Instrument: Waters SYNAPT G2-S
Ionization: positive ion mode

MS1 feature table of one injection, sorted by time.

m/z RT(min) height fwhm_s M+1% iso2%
317.081 9.00 2.4e2 22 - -
681.567 9.02 4.6e2 35 - -
487.147 9.02 4.4e2 6 - -
190.105 9.02 3.8e2 7 - -
116.069 9.02 3.1e2 6 - -
130.084 9.02 2.9e2 11 - -
278.096 9.02 2.9e2 25 - -
212.839 9.02 2.7e2 8 - -
332.181 9.02 2.2e2 9 - -
337.137 9.04 4.7e2 7 - -
243.131 9.04 3.6e2 6 - -
122.079 9.04 3.4e2 25 - -
390.162 9.04 2.8e2 4 - -
319.125 9.04 2.5e2 9 - -
127.031 9.04 2.5e2 4 - -
311.129 9.04 2.3e2 7 - -
135.079 9.04 2.3e2 4 - -
363.305 9.04 2.3e2 9 - -
173.079 9.04 2.2e2 11 - -
152.068 9.04 2.2e2 25 - -
170.078 9.04 2.1e2 9 - -
779.649 9.04 2.1e2 10 - -
180.100 9.06 5.5e2 5 - -
792.657 9.06 4.3e2 9 - -
199.105 9.06 4.3e2 7 - -
146.080 9.06 3.8e2 3 - -
227.107 9.06 3.8e2 10 - -
415.147 9.06 3.7e2 8 - -
638.294 9.06 3.4e2 6 - -
389.393 9.06 3.2e2 9 - -
225.121 9.06 2.9e2 15 - -
130.048 9.06 2.8e2 5 - -
268.259 9.06 2.5e2 4 - -
739.613 9.06 2.5e2 12 - -
752.625 9.06 2.5e2 12 - -
152.054 9.06 2.4e2 6 - -
570.450 9.06 2.4e2 12 - -
258.075 9.06 2.2e2 15 - -
435.169 9.06 2.1e2 10 - -
373.135 9.07 3.9e2 30 - -
196.865 9.07 3.7e2 6 - -
479.209 9.07 3.0e2 22 - -
126.053 9.07 2.8e2 6 - -
503.102 9.07 2.5e2 11 - -
217.102 9.09 2.7e2 14 - -
104.069 9.09 2.3e2 25 - -
573.189 9.11 3.1e2 9 - -
538.156 9.11 3.0e2 27 - -
402.125 9.11 2.2e2 9 - -
779.140 9.12 3.0e2 22 63 -
422.464 9.12 2.6e2 17 - -
366.403 9.12 2.2e2 51 - -
212.234 9.14 3.8e2 27 - -
121.039 9.14 2.7e2 11 - -
348.324 9.17 4.0e2 8 - -
745.255 9.17 3.2e2 7 - -
303.060 9.17 2.6e2 14 - -
361.119 9.17 2.5e2 12 - -
429.083 9.17 2.4e2 47 - -
312.359 9.17 2.2e2 12 - -
303.082 9.17 2.2e2 16 - -
210.109 9.17 2.1e2 12 - -
799.237 9.19 3.9e2 24 - -
837.226 9.19 3.1e2 25 - -
517.165 9.19 2.9e2 14 - -
261.072 9.19 2.6e2 12 - -
454.155 9.19 2.5e2 12 - -
572.222 9.19 2.2e2 6 - -
299.143 9.19 2.1e2 20 - -
224.091 9.20 5.4e2 13 - -
310.163 9.20 5.4e2 27 - -
344.110 9.20 4.0e2 22 - -
387.093 9.20 3.3e2 9 - -
352.120 9.20 2.8e2 11 - -
355.363 9.20 2.4e2 13 - -
744.548 9.20 2.3e2 14 - -
413.259 9.20 2.2e2 12 - -
169.131 9.22 5.4e2 11 - -
666.579 9.22 5.3e2 13 47 -
376.094 9.22 5.2e2 11 - -
447.130 9.22 3.8e2 9 - -
377.090 9.22 3.6e2 14 - -
457.154 9.22 3.4e2 9 - -
517.159 9.22 3.2e2 13 - -
419.118 9.22 3.0e2 12 - -
415.029 9.22 2.6e2 17 - -
386.144 9.22 2.6e2 32 - -
600.458 9.22 2.4e2 14 - -
408.354 9.22 2.4e2 7 - -
815.317 9.22 2.2e2 34 - -
573.184 9.24 4.7e2 29 - -
334.134 9.24 4.4e2 12 - -
557.213 9.24 3.8e2 13 - -
763.209 9.24 3.5e2 21 - -
376.351 9.24 3.3e2 20 - -
800.232 9.24 3.0e2 14 - -
302.182 9.24 2.9e2 12 - -
318.072 9.24 2.9e2 13 - -
332.181 9.24 2.6e2 7 - -
781.135 9.24 2.4e2 8 - -
317.077 9.24 2.4e2 6 - -
687.180 9.26 4.4e2 7 - -
306.301 9.26 4.0e2 5 - -
346.066 9.26 3.3e2 22 - -
613.173 9.26 3.1e2 33 - -
330.091 9.26 2.9e2 12 - -
374.336 9.26 2.1e2 21 - -
194.151 9.27 4.7e2 11 - -
473.128 9.27 4.7e2 25 - -
360.119 9.27 4.6e2 28 - -
659.221 9.27 3.8e2 11 - -
186.072 9.27 2.9e2 13 - -
404.091 9.27 2.6e2 5 - -
196.876 9.27 2.5e2 12 - -
333.019 9.27 2.3e2 7 - -
360.082 9.29 3.5e2 23 - -
309.158 9.29 3.2e2 8 - -
278.100 9.29 3.0e2 18 - -
544.165 9.29 2.8e2 6 - -
186.055 9.31 3.7e2 43 - -
213.069 9.31 3.3e2 34 - -
614.472 9.31 2.7e2 30 - -
229.046 9.31 2.6e2 14 - -
309.162 9.31 2.5e2 14 - -
528.191 9.31 2.4e2 23 - -
551.622 9.31 2.4e2 25 - -
352.208 9.32 4.3e2 11 - -
228.085 9.32 4.2e2 12 - -
414.162 9.32 4.0e2 18 - -
170.126 9.32 3.6e2 25 - -
738.620 9.32 3.2e2 6 - -
296.290 9.32 3.0e2 15 - -
283.124 9.32 2.7e2 35 - -
837.216 9.32 2.2e2 13 - -
328.352 9.32 2.1e2 42 - -
312.151 9.34 5.3e2 11 - -
253.114 9.34 3.3e2 12 - -
556.433 9.34 3.1e2 59 - -
163.073 9.34 2.9e2 5 - -
253.142 9.34 2.8e2 30 - -
530.520 9.34 2.6e2 31 - -
393.239 9.34 2.2e2 13 - -
155.068 9.36 4.8e2 7 - -
268.259 9.36 4.8e2 10 - -
402.403 9.36 3.6e2 25 - -
236.926 9.36 3.2e2 7 - -
363.158 9.36 3.0e2 20 - -
308.183 9.36 2.3e2 13 - -
779.646 9.36 2.2e2 7 - -
302.942 9.38 5.5e2 6 - -
792.653 9.38 4.6e2 11 - -
695.615 9.38 4.5e2 10 50 -
340.896 9.38 3.7e2 9 - -
468.383 9.38 2.3e2 21 - -
212.090 9.38 2.2e2 7 - -
295.171 9.38 2.1e2 17 - -
414.163 9.39 3.6e2 11 - -
208.094 9.39 3.1e2 15 - -
550.624 9.39 2.8e2 11 - -
603.271 9.39 2.7e2 23 - -
739.617 9.39 2.3e2 12 - -
176.958 9.39 2.3e2 4 - -
130.049 9.39 2.1e2 9 - -
180.100 9.41 4.4e2 13 - -
793.663 9.41 3.9e2 15 - -
778.647 9.41 3.3e2 16 - -
200.995 9.41 2.8e2 5 - -
230.136 9.41 2.8e2 25 - -
255.087 9.41 2.7e2 9 - -
103.954 9.41 2.6e2 12 - -
206.042 9.41 2.5e2 13 - -
393.244 9.41 2.4e2 12 - -
258.075 9.41 2.3e2 7 - -
364.135 9.41 2.1e2 12 - -
127.073 9.44 4.3e2 11 - -
313.136 9.44 3.4e2 12 - -
460.469 9.44 3.0e2 19 - -
763.201 9.44 2.7e2 10 - -
506.271 9.44 2.6e2 15 - -
724.326 9.44 2.6e2 11 - -
295.128 9.44 2.4e2 7 - -
185.078 9.46 2.4e2 27 - -
537.157 9.47 3.4e2 6 - -
612.183 9.47 2.4e2 9 - -
300.108 9.51 3.6e2 5 - -
261.072 9.51 2.6e2 15 - -
526.423 9.51 2.2e2 13 - -
181.167 9.51 2.2e2 26 - -
763.212 9.52 4.3e2 6 - -
287.087 9.52 3.9e2 23 - -
337.139 9.52 3.7e2 15 - -
473.128 9.52 3.6e2 21 - -
723.651 9.52 3.5e2 24 - -
299.146 9.52 2.9e2 11 - -
302.182 9.52 2.9e2 9 - -
330.092 9.52 2.7e2 19 - -
417.101 9.52 2.4e2 9 - -
470.130 9.52 2.1e2 9 - -
836.228 9.54 4.4e2 6 - -
209.151 9.54 3.9e2 24 - -
324.179 9.54 3.6e2 11 - -
334.131 9.54 3.4e2 11 - -
175.117 9.54 3.3e2 17 - -
482.397 9.54 3.0e2 5 - -
319.126 9.54 2.4e2 22 - -
376.095 9.56 5.3e2 16 - -
659.218 9.56 2.2e2 18 - -
643.250 9.58 2.8e2 21 - -
276.101 9.59 2.6e2 7 - -
304.057 9.61 3.9e2 17 - -
186.072 9.61 3.1e2 15 - -
346.066 9.61 2.3e2 20 - -
339.368 9.63 2.9e2 16 - -
659.226 9.63 2.8e2 13 - -
600.459 9.63 2.1e2 30 - -
305.040 9.64 4.4e2 10 - -
352.212 9.64 3.8e2 6 - -
439.162 9.64 3.3e2 10 - -
377.091 9.64 3.1e2 18 - -
360.081 9.64 3.0e2 19 - -
403.095 9.64 2.9e2 18 - -
681.570 9.66 3.3e2 20 - -
228.086 9.66 2.3e2 11 - -
697.281 9.68 3.2e2 8 - -
104.069 9.68 2.5e2 13 - -
290.071 9.68 2.5e2 15 - -
199.177 9.68 2.3e2 26 - -
501.190 9.68 2.2e2 22 - -
309.160 9.71 3.3e2 19 - -
374.334 9.71 2.9e2 21 - -
129.100 9.71 2.1e2 13 - -
350.106 9.72 4.4e2 19 - -
415.027 9.72 2.3e2 19 - -
278.097 9.72 2.2e2 20 - -
189.158 9.72 2.1e2 19 - -
471.175 9.74 4.6e2 20 - -
331.056 9.74 4.3e2 19 - -
194.076 9.74 3.8e2 21 - -
226.140 9.74 2.7e2 26 - -
516.538 9.74 2.6e2 11 - -
122.080 9.74 2.4e2 21 - -
237.151 9.74 2.3e2 13 - -
457.154 9.76 2.4e2 9 - -
792.664 9.78 3.9e2 6 - -
354.279 9.78 2.8e2 13 - -
799.239 9.78 2.7e2 23 - -
299.146 9.78 2.6e2 5 - -
810.358 9.78 2.5e2 9 - -
277.116 9.78 2.5e2 10 - -
429.082 9.79 2.3e2 31 - -
310.197 9.79 2.3e2 19 - -
526.420 9.79 2.2e2 12 - -
688.181 9.81 3.6e2 6 - -
739.623 9.81 2.9e2 25 - -
550.615 9.81 2.5e2 6 - -
230.136 9.81 2.2e2 10 - -
247.162 9.81 2.1e2 13 - -
324.919 9.81 2.1e2 7 - -
460.469 9.83 2.3e2 12 - -
256.115 9.83 2.3e2 11 - -
376.350 9.84 3.5e2 20 - -
318.915 9.84 3.4e2 10 - -
256.923 9.84 2.9e2 22 - -
152.068 9.84 2.8e2 40 - -
537.157 9.84 2.7e2 20 - -
336.889 9.86 3.9e2 16 - -
170.127 9.86 2.6e2 27 - -
190.140 9.86 2.2e2 40 - -
836.231 9.88 4.7e2 16 - -
253.144 9.88 2.7e2 7 - -
253.116 9.90 3.4e2 8 - -
238.124 9.90 2.8e2 7 - -
340.897 9.90 2.7e2 31 - -
335.335 9.90 2.4e2 27 - -
280.091 9.90 2.3e2 31 - -
393.242 9.90 2.3e2 18 - -
614.172 9.90 2.1e2 8 - -
695.619 9.91 5.0e2 15 - -
723.648 9.91 4.2e2 7 - -
416.854 9.91 3.1e2 19 - -
306.301 9.91 2.9e2 16 - -
176.958 9.91 2.7e2 21 - -
692.597 9.91 2.4e2 7 - -
156.063 9.91 2.3e2 20 - -
206.114 9.93 2.4e2 9 - -
340.925 9.93 2.2e2 12 - -
837.226 9.95 2.6e2 15 - -
423.185 9.95 2.5e2 14 - -
196.876 9.95 2.4e2 12 - -
236.924 9.98 3.8e2 12 - -
810.363 9.98 2.4e2 23 - -
185.060 9.98 2.2e2 8 - -
313.133 9.98 2.2e2 8 - -
792.659 9.99 4.9e2 28 79 -
324.143 9.99 4.0e2 6 - -
682.571 9.99 2.8e2 40 - -
364.961 9.99 2.2e2 15 - -
128.069 9.99 2.2e2 30 - -
765.624 10.01 4.4e2 10 - -
363.158 10.01 3.9e2 10 - -
208.093 10.01 2.7e2 35 - -
322.163 10.01 2.7e2 4 - -
319.128 10.01 2.3e2 9 - -
228.086 10.01 2.1e2 22 - -
739.613 10.03 4.3e2 31 - -
401.209 10.03 3.2e2 8 - -
516.532 10.03 2.8e2 17 - -
152.105 10.03 2.2e2 9 - -
302.941 10.04 4.6e2 23 - -
286.305 10.04 2.9e2 16 - -
135.079 10.04 2.9e2 22 - -
460.470 10.04 2.6e2 10 - -
163.073 10.04 2.6e2 35 - -
530.521 10.04 2.1e2 21 - -
355.065 10.06 4.4e2 39 - -
308.180 10.06 2.4e2 21 - -
258.075 10.06 2.2e2 20 - -
550.620 10.08 3.1e2 9 - -
278.097 10.10 3.0e2 15 - -
729.286 10.10 2.2e2 10 - -
532.232 10.11 2.7e2 24 - -
414.162 10.13 5.2e2 39 - -
343.290 10.13 2.4e2 47 - -
268.259 10.15 3.2e2 10 - -
638.293 10.15 2.8e2 11 - -
479.207 10.15 2.4e2 11 - -
181.167 10.15 2.4e2 16 - -
430.153 10.15 2.3e2 10 - -
364.137 10.15 2.2e2 19 - -
724.651 10.15 2.2e2 5 - -
356.064 10.15 2.1e2 9 - -
237.149 10.16 4.3e2 33 - -
170.125 10.16 3.4e2 3 - -
354.279 10.16 3.2e2 19 - -
556.433 10.16 2.9e2 39 - -
810.364 10.16 2.7e2 16 - -
324.178 10.16 2.6e2 10 - -
173.077 10.16 2.5e2 56 - -
127.073 10.18 4.0e2 29 - -
667.574 10.18 3.1e2 10 - -
536.151 10.18 2.9e2 10 - -
415.150 10.18 2.4e2 7 - -
324.923 10.18 2.2e2 27 - -
258.275 10.20 3.0e2 24 - -
299.146 10.22 4.1e2 25 - -
240.232 10.22 3.3e2 11 - -
182.187 10.22 3.3e2 14 - -
138.053 10.22 2.6e2 11 - -
319.127 10.22 2.3e2 14 - -
322.163 10.24 3.3e2 17 - -
752.622 10.24 2.8e2 21 - -
332.349 10.24 2.6e2 14 - -
488.199 10.24 2.3e2 10 - -
487.143 10.24 2.2e2 15 - -
196.875 10.24 2.2e2 16 - -
537.151 10.24 2.2e2 10 - -
435.170 10.24 2.2e2 16 - -
613.172 10.28 3.6e2 34 - -
359.114 10.30 5.3e2 9 - -
681.564 10.30 4.6e2 10 - -
283.124 10.30 3.2e2 64 - -
386.143 10.30 2.3e2 12 - -
224.093 10.31 4.1e2 6 - -
253.144 10.31 4.1e2 16 - -
127.030 10.31 3.9e2 22 - -
557.213 10.31 3.6e2 12 - -
724.327 10.31 3.2e2 33 - -
130.048 10.31 2.8e2 9 - -
689.189 10.31 2.8e2 26 - -
276.103 10.31 2.2e2 16 - -
506.207 10.31 2.1e2 11 - -
278.099 10.33 3.3e2 28 - -
288.084 10.33 2.4e2 18 - -
430.150 10.33 2.3e2 8 - -
243.131 10.33 2.2e2 10 - -
651.562 10.35 3.5e2 14 - -
306.301 10.35 3.4e2 14 - -
234.905 10.35 2.9e2 18 - -
651.547 10.35 2.4e2 15 - -
212.087 10.35 2.3e2 10 - -
687.199 10.36 4.9e2 15 - -
337.139 10.36 3.7e2 14 - -
814.591 10.36 2.8e2 4 - -
168.066 10.36 2.3e2 47 - -
363.161 10.36 2.1e2 24 - -
415.029 10.38 3.3e2 23 - -
359.123 10.38 3.1e2 14 - -
287.088 10.38 3.1e2 10 - -
253.112 10.38 2.8e2 13 - -
378.186 10.38 2.8e2 15 - -
526.420 10.38 2.6e2 10 - -
373.133 10.40 3.8e2 10 - -
305.039 10.40 2.1e2 11 - -
613.176 10.47 4.2e2 14 - -
206.041 10.47 3.4e2 55 - -
506.268 10.47 2.7e2 15 - -
417.161 10.47 2.5e2 14 - -
692.591 10.48 3.6e2 29 - -
334.133 10.48 3.5e2 11 - -
415.148 10.48 3.5e2 14 - -
